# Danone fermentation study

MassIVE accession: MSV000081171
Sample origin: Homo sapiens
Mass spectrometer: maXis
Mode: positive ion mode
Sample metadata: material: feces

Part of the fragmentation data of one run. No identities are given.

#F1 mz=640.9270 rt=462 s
MZ: [81.0315,115.0722,186.9151,226.9545,291.2336,305.1613,325.1992,349.2115,421.3636,506.3365,507.0802,510.2690,604.9118,627.4476,636.7934,637.9389,638.4509,638.5401,638.6353,638.9270,639.4132,640.9316]
h: [2214,3284,2214,1928,2071,2500,3214,1857,2356,3928,1786,1857,1857,2285,2927,2642,4713,2071,2500,3284,2571,9999]

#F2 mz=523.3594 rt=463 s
MZ: [136.0768,185.8887,186.1237,221.1130,227.1285,289.0911,337.1009,339.8801,372.0273,388.8437,407.0805,430.8649,463.3580,481.1246,483.3234,492.2672,501.3216,507.3737,520.3625,521.3512,521.3844,523.3586]
h: [284,348,310,439,310,323,942,284,413,271,374,284,348,335,516,297,284,323,361,426,645,9999]

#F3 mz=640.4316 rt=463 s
MZ: [80.9470,101.0731,159.1397,190.1671,213.0811,226.9526,238.9344,296.9450,302.2136,305.1579,311.2889,322.8846,355.2754,380.2676,473.2674,505.3560,594.8517,637.4224,638.4367,638.8432,638.9066,640.4234]
h: [813,813,894,948,732,1138,704,786,759,1490,732,704,677,623,759,948,677,1572,1138,759,1003,9999]

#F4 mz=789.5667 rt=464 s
MZ: [133.0856,141.1110,158.9615,164.9347,186.9117,218.9192,226.9301,316.1865,337.1062,349.2110,395.2514,396.2577,397.2610,415.2368,415.2822,581.8292,734.6314,757.0189,768.7748,787.5454,787.6235,789.5701]
h: [645,571,720,992,1116,1067,571,595,720,943,1489,595,1067,546,1463,720,670,595,645,2629,1266,9999]

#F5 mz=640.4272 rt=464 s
MZ: [99.0770,115.0781,133.0915,157.1236,186.1310,189.1129,214.1400,232.9250,245.9380,254.9046,278.8222,301.7376,305.0576,305.1532,311.2932,432.8601,450.7769,456.3784,637.4050,637.5012,638.4839,640.4287]
h: [774,1114,928,805,805,1145,897,897,1176,928,1145,960,960,990,1145,1021,836,1053,805,1826,1176,9999]

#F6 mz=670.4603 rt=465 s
MZ: [90.9706,124.9249,143.1053,163.1532,178.0879,227.1291,233.1721,239.0842,255.1598,296.2465,366.1372,396.2772,415.2356,415.3134,602.7836,604.4395,626.3126,656.4691,667.5214,668.3562,668.4050,670.4590]
h: [652,757,809,809,679,1018,652,757,809,679,627,652,783,887,1175,966,835,652,1697,652,835,9999]

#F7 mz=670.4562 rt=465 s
MZ: [83.0867,113.0960,157.1296,194.0686,226.9482,244.1603,336.9303,337.0976,381.2280,389.2596,410.2346,619.2829,650.9364,659.9340,667.3451,667.4799,667.5158,667.6559,667.8934,667.9822,668.4926,670.4556]
h: [209,255,229,216,249,275,190,229,190,255,229,183,216,209,183,216,308,255,196,530,314,9999]

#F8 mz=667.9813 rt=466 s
MZ: [117.0891,128.9558,175.1266,200.9496,226.9526,255.1623,270.9548,273.1971,319.1770,337.1158,340.3744,436.1832,450.2897,483.2306,546.1644,619.5147,644.5729,659.4749,664.4316,665.4510,665.9539,667.9736]
h: [5138,5138,5552,9999,5552,4444,4305,5138,3610,5138,6247,4861,5830,3610,4027,3471,3471,3471,3749,4861,4305,8331]

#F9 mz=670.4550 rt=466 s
MZ: [101.1004,117.0911,227.2239,277.0101,291.2087,334.8357,424.7137,468.8806,570.8845,575.3268,588.8549,596.3440,605.3585,652.4484,655.5151,659.9053,659.9730,667.3674,667.4855,668.0005,668.4810,670.4581]
h: [194,162,168,141,147,147,147,141,141,157,209,141,157,141,173,147,141,183,429,230,466,9999]

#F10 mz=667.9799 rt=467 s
MZ: [117.0886,158.9598,175.1330,187.8907,200.9469,203.1641,226.9552,234.1719,291.2164,311.2900,337.1091,356.9104,365.1238,389.2460,429.2821,652.0294,652.1788,664.9200,665.0947,665.4291,665.5302,667.9841]
h: [9999,5587,6320,4706,4263,5146,8381,4409,4853,5293,5733,5440,5146,4556,4409,4409,5293,4853,6174,6764,7057,5440]

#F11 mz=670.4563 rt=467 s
MZ: [81.0318,82.9429,117.0878,143.1766,186.1236,187.1272,215.1459,226.9553,235.1129,244.1640,273.1920,295.2166,349.1672,406.3534,586.8397,594.3499,659.4832,667.4365,667.5103,667.9797,668.4902,670.4584]
h: [182,129,333,250,170,132,170,265,125,178,178,125,121,136,144,136,216,201,132,216,254,9999]

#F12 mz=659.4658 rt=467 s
MZ: [117.0899,118.0952,142.9416,175.1337,186.1251,187.1246,197.1185,215.1458,226.9541,232.1294,233.1801,239.2023,253.1711,273.1954,277.2166,302.2279,337.1168,447.2855,604.4220,622.4292,656.4383,657.4716]
h: [9999,1540,1540,2295,6576,1061,1335,1712,1335,1233,2226,1164,1164,1883,1061,1233,1952,1199,1301,1438,1712,1472]

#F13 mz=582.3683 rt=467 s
MZ: [87.0432,133.0852,184.8061,193.1281,203.1249,229.1424,259.1641,287.1815,337.1035,389.7402,398.8688,401.9101,480.2487,496.2571,533.3293,538.3488,559.8714,579.4006,579.4363,579.8940,580.3874,582.3695]
h: [2134,268,402,247,330,340,412,247,299,268,247,340,268,351,237,289,474,351,319,495,495,9999]

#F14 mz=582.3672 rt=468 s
MZ: [81.0281,87.0452,151.0785,155.1017,184.8849,189.1614,199.1411,200.1198,219.0954,385.2410,407.2230,468.9765,478.3309,505.0385,516.9391,559.3683,559.8664,562.0210,579.3443,579.4484,579.8900,582.3671]
h: [348,1055,232,232,393,304,357,635,250,250,241,348,241,313,268,893,804,250,304,295,375,9999]

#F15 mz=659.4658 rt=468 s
MZ: [81.0318,89.0620,99.0793,117.0912,157.1022,173.0988,175.1324,186.1216,215.1467,233.1575,244.1671,252.8749,273.1725,306.1732,331.2281,338.7754,389.2556,447.3030,487.4168,656.5317,657.5019,659.4645]
h: [6059,2235,4587,6059,1765,1647,5707,9999,6410,1705,3117,1882,2824,1765,1765,2176,2059,1824,1882,1941,2353,2883]

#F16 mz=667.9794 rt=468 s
MZ: [81.0315,117.0884,118.0948,175.1304,215.1474,273.1882,302.2042,309.0499,330.9317,337.1112,498.6820,504.3138,505.3435,562.3719,565.3998,632.9206,647.9330,653.4050,664.4878,665.4880,665.9868,667.9884]
h: [4375,3750,3501,5126,9999,5497,8622,4875,3999,4751,4126,3625,5375,3874,3501,3874,4126,4875,7001,4499,6249,6747]

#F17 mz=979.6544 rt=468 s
MZ: [184.8879,186.9359,200.9427,226.9518,337.1087,451.3275,456.1616,464.3495,521.2615,537.8840,603.7931,704.6698,813.6182,885.6146,894.0454,933.5977,933.6609,934.6540,975.6680,977.5742,977.7053,979.6569]
h: [843,988,1424,901,814,756,756,901,785,843,872,814,872,959,756,814,785,1047,756,814,2035,9999]

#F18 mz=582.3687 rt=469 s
MZ: [81.0323,85.1070,87.0447,117.0881,200.1220,216.9038,242.2925,258.1558,261.1267,335.9250,397.0668,428.1887,455.3359,457.2968,472.8998,483.3999,545.3836,559.3688,579.8926,580.3906,580.4752,582.3688]
h: [459,193,713,302,193,175,242,169,205,181,218,272,187,205,187,224,363,218,314,411,211,9999]

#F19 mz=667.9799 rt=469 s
MZ: [99.0759,117.0905,175.1337,186.1178,216.0620,226.9485,234.1771,271.1497,302.6848,331.2015,337.1071,360.7521,389.2541,419.2465,430.2918,507.3314,600.3995,664.3925,665.4597,665.4986,665.7078,667.9720]
h: [3332,7665,6332,3110,3000,5224,3110,3889,5331,3110,3889,3999,4555,3110,3776,5668,3222,3444,5224,5888,3554,9999]

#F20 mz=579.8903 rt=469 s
MZ: [81.0308,87.0330,88.0506,101.0692,184.8939,198.0877,200.1210,204.1559,227.9578,229.1432,243.1260,258.1642,301.1777,354.1183,411.2942,427.3110,477.0441,559.3417,559.8533,560.8063,571.8873,576.4096]
h: [5215,5651,4346,3912,5795,5215,4056,6666,5359,5071,3766,8112,4056,3766,4492,4492,4636,5938,9999,3912,6230,4202]

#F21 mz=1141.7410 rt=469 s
MZ: [87.0433,190.9236,226.9467,253.0638,286.9016,474.9261,569.3133,719.3591,746.8680,865.5241,869.7766,883.9918,910.0263,910.7812,928.0791,979.9481,989.6774,1095.7395,1097.7246,1124.4395,1137.7362,1141.7480]
h: [722,481,1037,436,421,406,436,406,451,436,481,496,391,436,391,466,481,707,616,466,586,9999]

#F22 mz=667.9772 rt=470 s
MZ: [90.9823,101.0699,101.0938,128.9499,140.0666,145.0818,158.9647,216.9077,244.1628,252.8813,362.9149,447.5170,618.8144,656.9724,657.5547,659.4896,659.5250,659.9789,663.9479,664.3939,665.4786,667.9736]
h: [4328,4477,4924,4477,4328,4626,9999,4179,5073,4477,4179,4626,5971,5073,4775,4775,4924,4775,5522,5224,8954,9252]

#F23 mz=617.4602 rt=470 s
MZ: [128.9496,175.1393,197.1112,216.9237,228.9007,228.9778,337.0986,362.8705,427.7156,452.2316,460.7886,479.3472,525.8289,582.3728,583.8832,613.9388,614.4201,614.4719,614.5172,615.3751,615.4474,617.4577]
h: [568,490,608,726,490,647,647,686,549,490,529,843,568,1235,490,588,608,568,706,686,804,9999]

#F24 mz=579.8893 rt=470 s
MZ: [81.0298,87.0458,90.9808,158.9619,181.9325,200.1201,209.1541,264.9314,287.1835,388.8563,407.1769,466.8290,527.3549,537.8308,544.8561,563.4630,571.3874,574.6003,575.6628,576.4276,577.3817,579.8940]
h: [2614,7387,3408,3181,2954,6591,2727,4091,3523,2614,2842,3296,3635,3069,3864,3181,2842,4545,3864,3408,2727,9999]

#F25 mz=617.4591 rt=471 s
MZ: [95.9932,133.1011,137.1270,184.8893,226.9509,262.1402,286.8456,293.3142,335.1877,337.1117,344.8730,354.8913,411.8781,533.2351,574.2842,582.3713,582.4308,615.2900,615.4226,615.4847,615.9039,617.4597]
h: [936,725,876,725,1782,1117,906,785,1148,1268,785,725,785,876,755,997,997,846,2778,876,936,9999]

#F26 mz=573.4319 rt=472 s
MZ: [81.0297,101.0705,133.0829,133.1032,140.9593,149.0557,183.0269,203.1282,254.8948,261.1095,262.1123,331.1000,365.1314,505.0417,526.8362,527.3506,532.3309,535.4509,571.3125,571.3921,571.8663,573.4313]
h: [817,721,721,529,697,553,577,649,577,1009,553,529,649,673,577,673,673,553,697,1971,601,9999]

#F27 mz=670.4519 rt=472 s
MZ: [105.0359,116.0789,150.1387,164.9332,213.0019,226.9521,302.7239,331.2364,337.9340,385.2426,545.9907,555.1445,604.8743,640.8995,667.3881,667.4506,667.5106,667.9731,668.4877,668.6738,668.8436,670.4565]
h: [251,221,213,396,228,434,228,297,221,236,221,236,244,244,228,434,312,274,464,228,228,9999]

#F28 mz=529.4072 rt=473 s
MZ: [87.0440,117.0894,163.0713,166.0892,186.8927,190.9221,216.1607,226.9565,265.9704,283.1484,283.2668,346.8904,396.8846,413.3206,457.8323,466.3858,509.3767,523.4751,526.2941,527.3458,527.4026,529.4072]
h: [232,220,207,305,305,378,305,598,256,354,598,232,549,330,232,305,366,220,256,378,244,9999]

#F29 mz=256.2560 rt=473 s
MZ: [84.0808,88.0766,93.0702,136.0831,137.1407,195.1198,208.1373]
h: [9999,4577,4407,4235,3728,3728,3051]

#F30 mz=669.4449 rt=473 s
MZ: [115.0746,161.0631,166.0895,173.1158,186.1253,207.0121,226.9545,312.2944,314.1404,337.1066,353.2255,389.2543,400.8259,502.8521,532.9750,578.3381,583.3834,613.4169,666.3866,667.3947,667.4760,669.4517]
h: [866,866,735,656,682,1076,2414,735,682,761,840,1128,945,761,1050,1076,761,682,1207,1994,2074,9999]
